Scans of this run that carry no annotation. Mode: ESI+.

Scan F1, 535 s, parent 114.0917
(113.070 127), (113.104 119), (114.092 999), (114.257 41)

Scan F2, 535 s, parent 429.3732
(109.102 167), (121.099 169), (149.096 205), (165.091 265), (185.117 215), (203.100 271), (203.124 297), (205.192 318), (219.142 177), (235.248 229), (257.222 199), (275.199 257), (301.302 235), (315.251 229), (411.371 219), (415.150 328), (427.371 199), (429.368 999)

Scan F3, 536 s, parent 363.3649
(98.092 491), (111.128 724), (112.124 583), (123.117 682), (127.073 724), (163.160 941), (193.122 616), (229.199 691), (239.127 583), (269.298 699), (285.307 524), (305.120 999), (316.295 666), (325.305 616), (345.317 575), (345.410 724), (361.239 475), (361.327 558)

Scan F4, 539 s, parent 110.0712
(109.077 308), (109.096 121), (110.071 999), (110.143 52)

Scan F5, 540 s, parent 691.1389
(224.064 25), (225.041 21), (281.050 26), (297.082 28), (299.058 33), (300.061 21), (355.071 41), (356.073 33), (357.069 29), (358.070 28), (371.103 32), (372.103 43), (373.099 26), (429.081 21), (431.084 24), (688.192 60), (689.179 42), (691.138 999)

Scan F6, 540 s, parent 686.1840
(207.030 341), (223.064 745), (225.043 173), (266.999 224), (281.051 461), (282.048 142), (283.044 143), (297.081 370), (299.064 446), (355.070 999), (356.070 444), (371.100 678), (372.104 235), (373.094 292), (429.084 173), (430.084 160), (431.084 140), (686.180 979)

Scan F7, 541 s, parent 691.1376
(207.024 21), (223.070 20), (225.057 20), (268.996 24), (283.052 22), (298.086 19), (299.062 25), (355.076 27), (356.065 39), (357.066 98), (372.100 21), (373.094 39), (374.088 33), (432.088 28), (553.396 28), (688.178 83), (689.180 107), (691.138 999)

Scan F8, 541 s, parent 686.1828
(207.031 588), (223.067 564), (224.062 337), (225.043 421), (267.001 207), (281.051 709), (285.009 229), (297.082 400), (299.064 742), (300.058 197), (341.024 251), (355.070 976), (356.069 250), (359.030 174), (371.101 999), (372.103 357), (429.088 242), (686.181 899)

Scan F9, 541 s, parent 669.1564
(223.065 202), (225.042 111), (250.967 70), (267.000 178), (268.996 69), (281.050 295), (283.043 67), (285.010 164), (297.081 146), (299.062 287), (355.068 999), (356.069 188), (357.068 164), (371.101 660), (372.099 246), (373.092 201), (429.087 68), (430.095 115)

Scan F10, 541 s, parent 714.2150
(150.042 79), (173.153 89), (184.105 84), (192.976 99), (223.067 91), (237.079 88), (272.198 110), (281.054 163), (342.018 107), (343.015 78), (355.066 164), (371.101 82), (422.985 91), (429.093 79), (431.092 234), (712.182 128), (712.471 124), (714.215 999)

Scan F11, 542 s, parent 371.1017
(136.122 51), (250.966 150), (266.017 54), (267.000 467), (267.997 126), (269.001 76), (281.050 146), (285.007 412), (286.008 139), (299.066 84), (300.060 115), (355.067 999), (355.117 51), (356.068 391), (357.071 79), (369.312 104), (369.440 53), (371.102 290)

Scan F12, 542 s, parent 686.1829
(208.031 91), (223.064 250), (225.042 159), (248.988 105), (267.000 166), (281.052 499), (283.046 122), (285.009 183), (297.084 140), (299.059 431), (355.070 999), (356.068 156), (357.069 201), (371.100 634), (372.103 320), (373.090 86), (429.086 176), (686.183 435)

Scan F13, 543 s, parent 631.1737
(95.089 93), (109.098 126), (124.085 92), (151.039 65), (180.997 72), (225.061 102), (268.979 97), (298.086 67), (299.057 70), (331.261 66), (356.072 146), (358.066 93), (372.117 97), (374.089 75), (628.580 108), (629.455 89), (629.613 75), (631.166 999)

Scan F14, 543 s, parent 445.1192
(81.073 287), (109.100 253), (167.050 228), (177.162 253), (193.099 244), (209.030 284), (223.065 216), (225.047 293), (239.089 216), (267.268 247), (303.294 268), (343.024 213), (359.027 225), (405.355 225), (417.122 216), (429.086 999), (429.406 274), (443.377 296)

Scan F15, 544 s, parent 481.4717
(105.017 131), (113.100 201), (149.070 163), (175.154 135), (198.188 446), (225.230 149), (226.215 402), (231.209 199), (233.215 137), (251.297 159), (253.281 167), (261.221 153), (282.279 999), (283.284 233), (299.309 249), (439.324 157), (479.320 263), (481.474 790)

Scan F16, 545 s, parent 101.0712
(100.074 198), (100.401 44), (101.070 999), (101.199 55), (101.231 32)

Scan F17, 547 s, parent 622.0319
(162.969 69), (214.012 84), (214.929 82), (232.920 108), (247.937 91), (251.971 73), (283.109 72), (393.990 112), (396.953 86), (413.969 77), (455.990 73), (476.002 86), (540.012 117), (549.516 89), (579.556 65), (590.392 65), (590.779 89), (622.031 999)

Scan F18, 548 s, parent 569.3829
(75.100 45), (133.107 29), (143.082 40), (169.195 29), (264.270 29), (283.283 130), (308.134 40), (310.315 53), (327.219 38), (329.276 31), (331.967 52), (376.396 29), (566.565 94), (567.370 74), (567.420 65), (567.509 80), (567.622 37), (569.383 999)

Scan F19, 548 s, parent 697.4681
(121.097 269), (163.091 292), (165.103 541), (193.162 999), (194.165 279), (218.123 266), (221.156 375), (221.175 305), (251.050 322), (307.108 478), (312.177 418), (411.923 558), (419.232 485), (640.388 378), (679.441 501), (680.461 349), (695.535 285), (697.474 558)

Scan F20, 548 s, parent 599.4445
(164.982 187), (179.999 192), (181.005 224), (196.974 164), (213.009 162), (249.083 167), (267.090 201), (282.273 169), (283.086 124), (291.210 144), (292.208 132), (331.171 130), (362.142 124), (413.233 155), (531.414 999), (532.402 267), (533.425 128), (543.371 123)

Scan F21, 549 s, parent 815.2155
(221.085 193), (239.095 250), (266.997 107), (281.054 173), (285.010 117), (299.062 297), (300.062 79), (326.969 89), (341.017 77), (355.070 999), (356.072 340), (357.068 210), (359.026 112), (373.081 89), (429.093 168), (430.088 93), (503.109 221), (577.127 110)

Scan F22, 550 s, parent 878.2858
(197.168 143), (209.029 104), (238.999 111), (281.052 181), (282.047 113), (299.054 124), (355.069 350), (356.071 243), (445.127 110), (475.016 100), (504.109 100), (505.132 120), (515.408 126), (541.133 106), (542.122 92), (614.346 92), (707.548 95), (878.284 999)

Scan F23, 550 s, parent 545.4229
(83.090 66), (105.001 120), (111.123 82), (127.149 58), (177.025 123), (183.168 74), (243.074 66), (273.185 124), (288.197 61), (359.229 146), (359.261 70), (363.231 151), (364.169 65), (485.407 77), (528.451 61), (530.567 57), (543.487 57), (545.426 999)

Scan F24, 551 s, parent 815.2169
(207.029 74), (221.082 140), (239.100 113), (266.999 128), (281.052 178), (282.057 93), (283.051 70), (285.010 105), (299.063 386), (326.966 67), (355.073 999), (356.070 140), (357.069 73), (359.031 92), (415.041 94), (429.086 116), (503.112 201), (771.678 68)

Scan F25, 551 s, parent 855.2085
(223.061 62), (225.056 58), (266.996 66), (285.007 65), (297.083 94), (299.061 105), (341.014 94), (355.071 124), (356.072 98), (361.024 115), (371.099 186), (372.102 91), (373.102 176), (431.092 55), (445.123 125), (447.116 100), (853.263 64), (855.206 999)

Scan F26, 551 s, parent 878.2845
(191.075 128), (225.042 186), (269.134 156), (281.050 145), (299.062 282), (355.085 208), (357.073 126), (417.034 193), (436.307 113), (445.134 182), (447.126 243), (520.528 171), (546.089 121), (551.036 121), (563.375 119), (565.072 182), (694.970 210), (878.278 999)

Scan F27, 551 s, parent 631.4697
(101.071 999), (102.076 160), (179.180 101), (250.264 99), (292.123 97), (302.168 85), (311.276 146), (337.282 92), (363.172 126), (430.434 89), (528.230 92), (531.423 88), (556.516 138), (595.452 97), (613.196 110), (628.604 107), (629.530 298), (629.611 99)

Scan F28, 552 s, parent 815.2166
(167.069 180), (176.134 180), (209.035 189), (299.067 431), (309.150 186), (322.073 202), (355.067 999), (356.071 330), (357.076 297), (360.037 186), (393.131 178), (397.084 182), (493.985 292), (770.683 368), (771.672 375), (772.685 280), (812.109 189), (813.436 182)

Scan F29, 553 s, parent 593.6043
(177.088 50), (209.154 29), (263.159 28), (299.056 36), (309.327 221), (310.308 999), (310.349 35), (311.316 60), (312.310 41), (327.335 197), (328.335 95), (338.333 35), (340.279 33), (355.072 80), (356.059 59), (455.385 33), (577.397 34), (593.599 703)

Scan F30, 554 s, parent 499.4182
(85.105 191), (104.999 231), (106.991 168), (120.991 199), (125.021 283), (125.136 417), (153.005 241), (153.166 517), (223.112 181), (241.202 184), (291.211 228), (303.265 178), (414.327 178), (475.404 210), (475.435 307), (477.351 168), (482.522 184), (499.417 999)

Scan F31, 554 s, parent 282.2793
(99.043 126), (125.130 114), (166.167 118), (240.268 206), (250.099 188), (259.895 160), (265.255 43), (282.284 999)

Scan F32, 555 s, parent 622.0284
(110.069 87), (153.174 75), (171.951 107), (245.940 72), (247.926 87), (267.948 109), (310.999 100), (351.973 67), (393.983 121), (436.318 73), (475.993 87), (477.990 101), (540.007 276), (561.354 70), (578.489 78), (619.437 94), (619.607 108), (622.032 999)

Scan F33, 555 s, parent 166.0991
(107.047 278), (120.058 249), (124.084 802), (125.060 68), (125.082 453), (125.103 278), (148.080 52), (166.097 999)

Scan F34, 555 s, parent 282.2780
(83.083 236), (156.133 47), (224.252 162), (240.275 276), (247.243 130), (248.134 123), (265.246 155), (282.281 999)

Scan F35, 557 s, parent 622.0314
(183.950 72), (194.180 95), (230.905 70), (248.920 79), (267.937 77), (274.930 85), (331.951 70), (340.280 70), (349.961 84), (351.958 102), (383.200 72), (413.973 78), (540.010 77), (558.000 90), (608.397 73), (619.542 79), (619.633 92), (622.027 999)

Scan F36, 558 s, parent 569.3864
(97.068 130), (124.087 112), (152.148 139), (239.067 165), (282.280 121), (283.289 121), (322.313 126), (327.199 165), (327.337 132), (379.332 185), (428.253 101), (457.279 117), (527.440 145), (553.420 227), (566.569 328), (567.370 172), (567.432 112), (569.381 999)

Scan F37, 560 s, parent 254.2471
(99.043 182), (113.070 182), (151.091 178), (195.131 118), (213.244 150), (254.244 999)

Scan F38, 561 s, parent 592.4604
(84.081 61), (102.985 64), (150.106 59), (207.035 58), (238.958 96), (279.222 67), (310.311 999), (311.311 188), (326.987 83), (327.338 245), (385.205 68), (405.265 123), (511.880 56), (517.439 56), (533.448 62), (589.367 67), (590.539 78), (592.459 245)

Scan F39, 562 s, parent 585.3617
(83.058 64), (169.149 62), (246.114 44), (251.198 67), (313.178 207), (314.177 70), (327.223 59), (345.154 177), (346.115 42), (346.146 70), (472.285 42), (474.310 82), (514.462 58), (515.461 43), (582.462 65), (583.446 90), (583.611 45), (585.361 999)

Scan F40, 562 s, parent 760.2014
(223.063 301), (225.045 102), (267.000 222), (268.993 102), (281.051 293), (282.048 99), (285.010 110), (297.084 186), (299.060 176), (341.020 101), (355.069 999), (356.067 238), (357.067 169), (359.027 109), (371.100 472), (372.099 237), (429.090 97), (760.199 536)

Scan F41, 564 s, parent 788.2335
(123.113 68), (178.995 69), (225.038 61), (226.049 70), (248.062 77), (249.151 60), (267.004 81), (281.057 169), (290.138 61), (299.066 113), (416.035 59), (433.260 74), (534.408 63), (677.481 62), (703.947 65), (785.186 77), (786.039 60), (788.231 999)

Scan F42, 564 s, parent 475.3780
(97.100 93), (102.984 300), (111.119 122), (120.995 999), (121.999 92), (123.008 61), (127.146 63), (139.005 122), (167.177 109), (169.191 57), (170.203 63), (183.053 53), (289.184 181), (290.196 65), (307.203 66), (308.191 120), (458.385 49), (475.384 115)

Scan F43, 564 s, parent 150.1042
(91.054 832), (108.051 999)

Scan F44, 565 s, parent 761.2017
(223.065 306), (224.062 154), (225.047 168), (267.000 209), (268.004 148), (281.056 284), (282.058 142), (285.012 428), (297.083 124), (299.062 382), (355.071 801), (356.069 541), (357.068 144), (360.036 142), (371.103 999), (372.098 446), (373.097 297), (761.203 533)

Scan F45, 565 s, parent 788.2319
(178.098 211), (180.976 249), (194.998 226), (266.997 226), (281.055 217), (285.999 226), (299.058 302), (319.042 278), (355.068 237), (371.096 422), (445.116 240), (478.284 205), (535.416 205), (624.422 223), (702.588 223), (785.135 243), (785.222 328), (788.235 999)

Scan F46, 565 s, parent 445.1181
(85.109 214), (97.100 167), (99.080 173), (99.119 222), (123.098 181), (188.085 159), (225.041 295), (276.250 157), (281.053 227), (341.020 171), (342.009 185), (359.031 999), (360.026 276), (361.028 369), (411.400 157), (429.082 577), (430.097 470), (445.112 198)

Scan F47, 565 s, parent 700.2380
(207.031 164), (223.063 292), (281.055 329), (285.008 141), (297.083 127), (300.061 137), (301.064 130), (341.021 133), (355.073 565), (356.074 233), (359.026 190), (371.103 999), (372.102 359), (373.104 150), (429.096 150), (445.112 389), (447.128 133), (645.368 140)

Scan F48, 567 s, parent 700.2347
(223.067 221), (224.060 312), (226.043 187), (250.038 194), (266.997 484), (267.018 238), (283.049 199), (297.102 189), (298.071 241), (341.020 363), (355.071 594), (356.063 241), (371.097 999), (445.118 925), (448.127 189), (645.375 592), (646.370 567), (700.236 204)

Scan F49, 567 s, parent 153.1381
(152.078 181), (153.096 133), (153.138 999), (153.470 21)

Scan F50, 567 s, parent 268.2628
(111.119 573), (153.156 84), (226.251 999), (233.148 586)

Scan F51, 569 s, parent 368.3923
(125.161 45), (161.131 206), (165.166 131), (175.147 120), (226.143 73), (230.194 93), (247.239 101), (277.156 91), (314.302 90), (355.062 108), (364.140 68), (366.310 81), (366.345 110), (368.394 999)

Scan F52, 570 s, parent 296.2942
(109.105 112), (111.116 116), (184.128 95), (252.105 80), (254.289 103), (256.258 70), (277.250 79), (282.054 65), (296.297 999)

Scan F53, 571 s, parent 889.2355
(221.081 150), (239.091 192), (266.996 127), (281.050 218), (285.010 136), (299.063 190), (313.113 105), (341.018 192), (342.017 157), (355.069 867), (356.077 281), (357.072 110), (373.089 132), (415.039 154), (429.089 999), (430.093 415), (431.092 290), (578.131 114)

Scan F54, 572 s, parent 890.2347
(221.083 145), (222.093 79), (225.044 93), (239.096 260), (281.053 301), (299.063 193), (341.019 334), (342.013 118), (343.019 72), (355.070 830), (356.074 209), (357.070 210), (359.033 208), (361.029 80), (429.093 999), (430.085 345), (431.089 144), (503.110 80)

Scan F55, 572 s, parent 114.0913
(96.083 76), (98.062 120), (114.091 999)

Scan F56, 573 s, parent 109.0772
(109.076 999), (109.095 191), (109.112 51)

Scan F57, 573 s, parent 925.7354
(239.004 112), (256.969 89), (267.994 132), (299.077 77), (321.926 96), (323.094 97), (341.020 126), (355.068 363), (371.100 214), (429.086 149), (520.152 102), (675.989 77), (677.976 97), (789.990 75), (791.006 115), (922.009 999), (923.014 480), (925.724 168)

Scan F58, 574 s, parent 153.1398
(110.073 140), (112.088 82), (135.056 83), (153.139 999)

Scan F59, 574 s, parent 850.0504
(175.983 98), (253.013 120), (267.020 141), (379.080 98), (431.084 122), (435.117 94), (475.298 186), (621.711 102), (635.973 68), (747.502 184), (765.946 147), (808.008 999), (809.018 90), (829.911 102), (846.654 92), (846.733 122), (847.761 107), (847.894 169)

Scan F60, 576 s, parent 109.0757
(108.079 171), (109.075 999), (109.106 260)

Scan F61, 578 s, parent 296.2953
(131.085 146), (139.069 31), (159.060 74), (243.146 61), (256.254 124), (296.298 999)

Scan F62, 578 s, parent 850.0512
(281.154 235), (329.194 275), (339.943 292), (388.980 258), (430.943 265), (445.095 161), (451.948 278), (471.964 181), (561.359 322), (561.964 241), (595.384 241), (628.750 188), (678.448 255), (695.215 251), (808.009 999), (833.527 265), (845.645 208), (847.876 181)

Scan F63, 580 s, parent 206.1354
(166.099 382), (171.124 605), (188.129 999)

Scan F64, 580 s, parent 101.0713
(100.115 117), (101.024 80), (101.072 999), (101.098 100)

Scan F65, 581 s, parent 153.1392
(110.072 88), (153.140 999)

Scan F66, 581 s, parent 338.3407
(150.094 138), (152.149 128), (269.130 97), (296.347 84), (303.295 210), (338.338 999)

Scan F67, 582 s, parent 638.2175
(101.039 158), (156.106 99), (239.273 135), (561.556 196), (635.137 75), (635.379 101), (635.584 89), (636.131 67), (638.217 999)

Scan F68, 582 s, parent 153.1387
(95.048 116), (135.094 178), (153.136 999)

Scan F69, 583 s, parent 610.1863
(141.988 127), (221.081 168), (222.091 114), (239.095 123), (267.003 265), (281.042 208), (284.998 230), (286.029 147), (299.053 123), (300.067 160), (326.964 123), (355.068 999), (374.073 114), (400.987 315), (575.576 112), (580.293 109), (593.144 120), (610.182 971)

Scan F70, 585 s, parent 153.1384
(124.090 215), (125.107 46), (153.137 999)

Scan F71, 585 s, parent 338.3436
(227.227 250), (338.344 999)

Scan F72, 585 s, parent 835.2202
(87.056 262), (213.063 292), (223.062 496), (266.995 796), (281.058 326), (282.058 245), (298.092 314), (299.061 677), (339.009 239), (341.016 476), (355.071 738), (356.072 935), (357.074 298), (371.102 780), (429.090 925), (445.120 337), (446.125 301), (835.215 999)

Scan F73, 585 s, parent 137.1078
(136.018 93), (136.109 999), (137.106 991)

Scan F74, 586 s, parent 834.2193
(214.152 184), (223.062 371), (226.040 156), (266.999 305), (281.050 590), (285.019 154), (297.083 209), (299.060 490), (300.061 259), (340.995 160), (355.068 999), (371.108 223), (372.123 209), (430.097 181), (445.118 219), (721.437 152), (811.529 194), (834.231 492)

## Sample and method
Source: Homo sapiens
Mass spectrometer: maXis
Preparation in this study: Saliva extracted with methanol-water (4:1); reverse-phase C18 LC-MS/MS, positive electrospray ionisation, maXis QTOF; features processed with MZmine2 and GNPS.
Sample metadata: dentition stage: Mixed; method: C18 reverse phase, ESI positive, maXis; clinical group: healthy, caries free; extract: methanol-water (4:1); material: saliva
Dataset: Children Saliva
